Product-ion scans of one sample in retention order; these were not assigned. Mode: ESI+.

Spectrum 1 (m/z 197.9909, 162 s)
strong (>30%): 124.9973 138.9831 156.9595 157.9584 158.0109 158.9673 174.9713 188.0284
medium (5-30%): 75.9548 106.9983 175.0420 175.9737

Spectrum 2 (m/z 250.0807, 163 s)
strong (>30%): 107.0457 136.0678 137.0998 145.9837 170.0704 176.2070 191.1097 193.0883 193.1574 202.0587 206.1274 209.9455 213.1100 229.9958 231.1162 245.1124 246.1254
medium (5-30%): 121.0510

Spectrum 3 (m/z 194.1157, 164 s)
strong (>30%): 135.0539 170.9562 171.9615 194.1196

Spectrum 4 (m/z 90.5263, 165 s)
strong (>30%): 79.0165 88.0235
medium (5-30%): 79.0645 80.0580 81.1149

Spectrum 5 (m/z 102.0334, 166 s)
strong (>30%): 79.0173 88.0229 97.0276 100.0350
medium (5-30%): 84.9587 100.0503 100.1139
weak (<5%): 91.0249

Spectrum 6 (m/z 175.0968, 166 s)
strong (>30%): 111.0809 124.9996 135.9403 139.0208 144.0486 146.0583 155.1144 155.9453 156.9578 157.0879 158.0035 164.0452 175.0933
medium (5-30%): 77.9491 116.9764 131.1757 139.0724 155.9875 158.0860 166.1227

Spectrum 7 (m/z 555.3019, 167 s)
strong (>30%): 555.2954
medium (5-30%): 179.0646 248.9260 257.0493 295.0204 320.0720 328.0812 340.3960 413.7739 419.3146 428.8369 440.9017 442.8750 453.4048 456.7523 477.9392 480.5123 523.0176 537.0930 546.0257 549.5308 553.2679

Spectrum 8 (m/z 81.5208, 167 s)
strong (>30%): 79.0168 79.0362

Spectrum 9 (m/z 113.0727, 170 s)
strong (>30%): 81.9518 86.0732 102.0133 113.0732

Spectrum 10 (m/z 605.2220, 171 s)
strong (>30%): 547.1870 605.2164
medium (5-30%): 194.0564 334.8625 356.1126 386.2000 402.8381 411.1314 429.1985 443.1629 473.4962 485.1656 493.8694 498.1483 527.3601 530.6033 546.3638 557.2728 596.7479 596.9520 602.3239 603.3298

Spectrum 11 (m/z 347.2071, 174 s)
strong (>30%): 347.2051
medium (5-30%): 167.0675 168.9545 179.9360 193.0884 238.9399 241.8014 293.2332 303.1064 313.1044 317.1646 317.8521

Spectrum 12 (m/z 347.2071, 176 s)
strong (>30%): 347.2050
medium (5-30%): 95.0514 99.0402 183.2216 194.0597 223.2386 225.0938 237.0039 243.1486 271.0616 285.2036 326.7354 340.9578 345.2016
weak (<5%): 113.0519 247.0906 302.0339

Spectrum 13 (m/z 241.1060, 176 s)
strong (>30%): 241.1048
medium (5-30%): 95.0940 123.1145 153.1243 162.0152 169.0217 170.0057 172.1336 197.0244 198.1370 200.0762 211.9880 215.0453 219.9700 230.1558 230.9742 233.0858 237.9878
weak (<5%): 90.8807 186.9855 217.0126 231.1102

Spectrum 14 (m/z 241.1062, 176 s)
strong (>30%): 241.1058
medium (5-30%): 91.0553 97.1002 125.0530 129.0568 129.0884 153.1391 159.1130 207.0967 208.1083 212.0691 217.0419 219.9465 223.0812 229.9567 231.9637 238.0369
weak (<5%): 160.9875

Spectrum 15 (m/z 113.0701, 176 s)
strong (>30%): 86.0594 88.1635 96.7419

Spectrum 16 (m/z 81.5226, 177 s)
strong (>30%): 79.0168

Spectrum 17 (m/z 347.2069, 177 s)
strong (>30%): 123.0461 127.0403 183.0521 183.0790 195.8731 199.2163 215.1503 216.9452 255.0255 265.0668 282.9711 285.1466 292.9948 302.1619 310.7440 325.1017 327.1562 328.9934 330.0476 331.9944 344.9799 345.2497

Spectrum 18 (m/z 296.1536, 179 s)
strong (>30%): 204.9840 296.1498
medium (5-30%): 90.0257 121.0926 128.1230 151.0786 152.0457 166.0945 180.1494 193.1243 211.1201 213.1274 213.1942 217.0740 220.8883 237.1079 239.2473 243.0244 247.9823 259.8181 279.1381 294.1362

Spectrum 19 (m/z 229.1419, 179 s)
strong (>30%): 229.1387
medium (5-30%): 79.0591 128.9481 132.8390 170.0287 176.9838 186.0887 186.9525 187.0042 193.1544 202.0322 204.9637 208.2542 210.1585
weak (<5%): 105.0833

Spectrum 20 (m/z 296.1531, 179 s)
strong (>30%): 296.1538
medium (5-30%): 95.0551 135.0533 147.1079 151.0441 154.9952 172.0210 180.9455 201.0137 247.0839 249.1453 250.0816 262.1343 274.1444 279.1228 279.2258 280.1339 281.0934 282.1781
weak (<5%): 200.9376 281.0534

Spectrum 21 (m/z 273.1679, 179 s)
strong (>30%): 129.0904 179.0111 213.0168 247.1152 257.9489 270.0469 273.1671
medium (5-30%): 135.0533 194.9913 198.9129 199.0924 210.9579 234.0336 254.2188 266.9152

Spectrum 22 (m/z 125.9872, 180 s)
strong (>30%): 84.9591 97.9997 112.0305 115.0290

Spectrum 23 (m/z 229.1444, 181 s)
strong (>30%): 229.1423
medium (5-30%): 105.9516 120.0420 128.9594 146.9630 186.9553 194.9553 205.0122 209.9799

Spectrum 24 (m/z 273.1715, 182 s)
strong (>30%): 265.0894 273.1678
medium (5-30%): 99.9826 192.9585 194.9966 222.8406 228.9203 232.9461 233.9884 254.0322 255.0380 257.0462 270.0800

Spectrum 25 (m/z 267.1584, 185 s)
strong (>30%): 267.1615
medium (5-30%): 145.9885 153.1956 175.0683 183.0008 194.1232 195.0026 196.9907 225.0130 249.1424 250.9728

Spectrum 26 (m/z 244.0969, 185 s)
strong (>30%): 105.0120 165.1141 171.0470 185.0459 192.1321 198.0527 212.0747 227.0931 228.1264 229.0901 244.0951
medium (5-30%): 160.0287 175.0578 186.1269 188.7983 189.1072 209.1508 225.2189 227.1572 228.0998 229.8901

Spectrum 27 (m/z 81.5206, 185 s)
strong (>30%): 79.0156
medium (5-30%): 78.5824

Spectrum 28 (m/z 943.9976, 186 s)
strong (>30%): 943.9956
medium (5-30%): 113.0603 195.0999 257.0334 355.8394 377.2249 524.9980 671.9391 677.3582 677.8862 690.5487 703.0066 795.4103 796.8132 803.3558 806.1599 809.0820 820.9602 830.3382 840.8591 842.4112 939.3629

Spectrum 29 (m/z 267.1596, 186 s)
strong (>30%): 132.0998 139.0794 249.0891 265.1476 267.1596
medium (5-30%): 109.1008 145.0984 180.9484 198.9945 203.1430 235.0117 241.9869 249.1488 251.1340 260.7519

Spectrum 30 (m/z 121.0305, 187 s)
strong (>30%): 87.9432 88.0216 104.0056 121.0297
medium (5-30%): 105.8514

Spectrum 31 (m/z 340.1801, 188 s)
strong (>30%): 340.1786
medium (5-30%): 90.0634 128.9641 133.0616 161.0555 164.1445 179.9732 194.0263 202.9502 262.2216 271.2382 279.0401 299.0478 299.1648 303.9100 318.8526 320.9229 322.1961 338.1100
weak (<5%): 194.9888 205.1178 223.0186

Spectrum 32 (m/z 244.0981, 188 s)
strong (>30%): 203.0579 221.1218 244.0963
medium (5-30%): 125.0952 135.0558 151.0003 161.1010 165.1270 171.0458 171.0991 180.1280 184.0435 197.0717 198.0529 208.0450 210.1444 221.0597 224.0683 226.1930 227.0960 227.1992 229.0857

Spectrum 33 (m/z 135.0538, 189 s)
strong (>30%): 135.0522
medium (5-30%): 88.0738 113.0349 115.9118 123.0129 124.0385

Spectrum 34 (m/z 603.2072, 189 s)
strong (>30%): 601.3083 603.2049
medium (5-30%): 166.0969 167.0698 185.0404 239.0872 251.1145 260.0392 275.8961 313.1497 321.1401 349.0995 357.0520 365.6833 367.9918 440.1291 441.1671 479.0482 543.1754 549.9127 582.9487 585.3137

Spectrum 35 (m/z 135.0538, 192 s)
strong (>30%): 135.0528
medium (5-30%): 108.0480

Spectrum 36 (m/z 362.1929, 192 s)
strong (>30%): 362.1897
medium (5-30%): 107.9654 191.0596 197.1191 233.0826 239.9615 263.0822 274.8104 277.0039 288.0824 291.1353 305.0066 305.1247 310.0849 311.0838 323.1678 338.9004 352.1982 356.9094 360.6879
weak (<5%): 126.9528 307.1430

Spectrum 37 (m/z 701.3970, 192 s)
strong (>30%): 701.3931
medium (5-30%): 83.0846 186.0727 203.0635 279.0966 421.0145 422.1007 484.1156 484.8730 526.8633 539.2982 560.5840 566.9638 615.8030 628.2284 630.5236 630.8732 643.2875 661.9438 665.5818 687.0929 696.0681

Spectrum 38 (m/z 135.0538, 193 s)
strong (>30%): 121.0443 135.0536
medium (5-30%): 113.9650 130.0277

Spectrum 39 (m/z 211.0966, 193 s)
strong (>30%): 211.0959
medium (5-30%): 99.0777 142.9834 143.9952 150.9269 179.0830 186.9608 191.0155 191.0649 192.0339 194.0012 195.1136 209.0529
weak (<5%): 187.1185

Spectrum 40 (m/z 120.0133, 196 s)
strong (>30%): 97.0002 120.0109
medium (5-30%): 74.9769 105.0059

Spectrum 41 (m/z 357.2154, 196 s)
strong (>30%): 250.1525 357.2163
medium (5-30%): 95.0881 143.0928 156.1066 159.0697 174.0775 203.1088 231.0767 239.0933 248.9414 259.8403 291.1845 296.2272 307.8962 309.8956 314.1500 323.1033 326.3935 332.9077 334.0917 349.1998

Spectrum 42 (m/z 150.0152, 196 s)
strong (>30%): 132.0076 150.0138

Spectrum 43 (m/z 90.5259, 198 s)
strong (>30%): 81.5202 88.0234 90.5226

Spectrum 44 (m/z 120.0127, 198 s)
strong (>30%): 78.9849 96.9943 115.0078 120.0102

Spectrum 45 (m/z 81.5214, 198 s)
strong (>30%): 79.0176 79.5639
medium (5-30%): 79.1034 79.2750

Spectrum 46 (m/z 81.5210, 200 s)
strong (>30%): 79.0170
medium (5-30%): 74.9596

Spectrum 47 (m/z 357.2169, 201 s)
strong (>30%): 357.2149
medium (5-30%): 123.1126 132.9903 136.9506 141.0918 145.0526 156.0990 204.1104 205.1318 210.0807 245.1463 250.1600 259.1802 276.0412 288.9131 290.9043 297.1794 312.2176 325.2122 336.9404 340.1607 350.9448

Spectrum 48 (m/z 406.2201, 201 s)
strong (>30%): 133.0854 135.0002 146.1013 155.0918 178.1446 196.0036 197.1496 199.1205 205.1232 219.8900 229.0764 317.2100 322.8743 323.2282 337.1814 343.1273 363.1279 369.9972 386.8806 389.2667 404.2407 404.2726

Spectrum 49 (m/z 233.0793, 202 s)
strong (>30%): 233.0808
medium (5-30%): 135.0535 160.0525 161.0580 178.9421 192.1387 195.8423

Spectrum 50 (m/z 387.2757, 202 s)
strong (>30%): 205.1311
medium (5-30%): 86.0953 129.0996 141.0542 162.9973 178.1210 206.1329 225.0101 249.9719 258.0898 258.9148 266.0843 268.8752 316.8598 332.1934 348.6650 359.1636 359.8650 361.0922 363.9398 367.8927 385.2327

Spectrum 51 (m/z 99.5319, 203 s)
strong (>30%): 97.0297
medium (5-30%): 79.0150

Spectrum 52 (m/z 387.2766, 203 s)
strong (>30%): 205.1302
medium (5-30%): 123.1123 178.1184 181.0770 196.1293 205.1721 206.1345 211.1404 231.0528 245.8355 245.9228 246.1942 247.0750 248.9386 248.9763 251.0108 279.0370 324.8937 332.3785 353.1173 366.1175 385.1464

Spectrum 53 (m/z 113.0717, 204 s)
strong (>30%): 86.0596 101.0095

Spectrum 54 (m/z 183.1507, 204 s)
strong (>30%): 156.1397 157.1392 183.1515
medium (5-30%): 99.9467 106.9263 106.9674 113.9637 125.9910 141.9579 143.9601 143.9935 159.0476 159.9745 162.0388

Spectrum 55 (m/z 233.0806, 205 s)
strong (>30%): 90.0823 105.0365 106.0909 125.9910 128.9572 135.0488 169.2103 231.0525 233.0782
medium (5-30%): 168.9775 213.0257
weak (<5%): 88.9701

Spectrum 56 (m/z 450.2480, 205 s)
strong (>30%): 450.2416
medium (5-30%): 89.0663 102.0775 139.0347 199.1291 207.9789 251.1208 265.1539 277.1164 310.9189 337.1999 339.2299 343.8537 355.4003 370.0816 400.9168 409.1462 415.2637 428.4989 431.3526 439.2574 447.7375

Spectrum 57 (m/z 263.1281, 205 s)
strong (>30%): 135.0511 205.1319
medium (5-30%): 90.9773 135.0835 139.0183 155.0003 178.1156 180.0291 185.0675 206.1301 218.9356 230.1314 232.1300 238.9519 241.0934 252.1651 263.1268
weak (<5%): 140.9903

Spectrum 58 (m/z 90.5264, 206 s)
strong (>30%): 79.0206 79.3211 87.0020 87.5240 88.0244 88.5261 88.5429
medium (5-30%): 80.6748 90.5227

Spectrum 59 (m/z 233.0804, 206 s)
strong (>30%): 109.0260 134.9402 135.0719 170.0366 198.1284 198.1648 200.0648 203.0890
medium (5-30%): 179.1523

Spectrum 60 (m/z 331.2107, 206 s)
strong (>30%): 331.2108
medium (5-30%): 123.1161 159.0727 166.0918 190.1232 202.0954 216.1343 221.1217 243.1576 247.0904 250.1605 261.8255 262.1667 273.7234 307.2022 313.1569 316.9908 324.9041 329.1986
weak (<5%): 246.9685

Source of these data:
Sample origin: Homo sapiens
Acquired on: maXis
Method: C18 reverse phase, ESI positive, maXis
Clinical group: healthy
Extract: ethanol-water (1:1)
Material: hand skin swab
Title: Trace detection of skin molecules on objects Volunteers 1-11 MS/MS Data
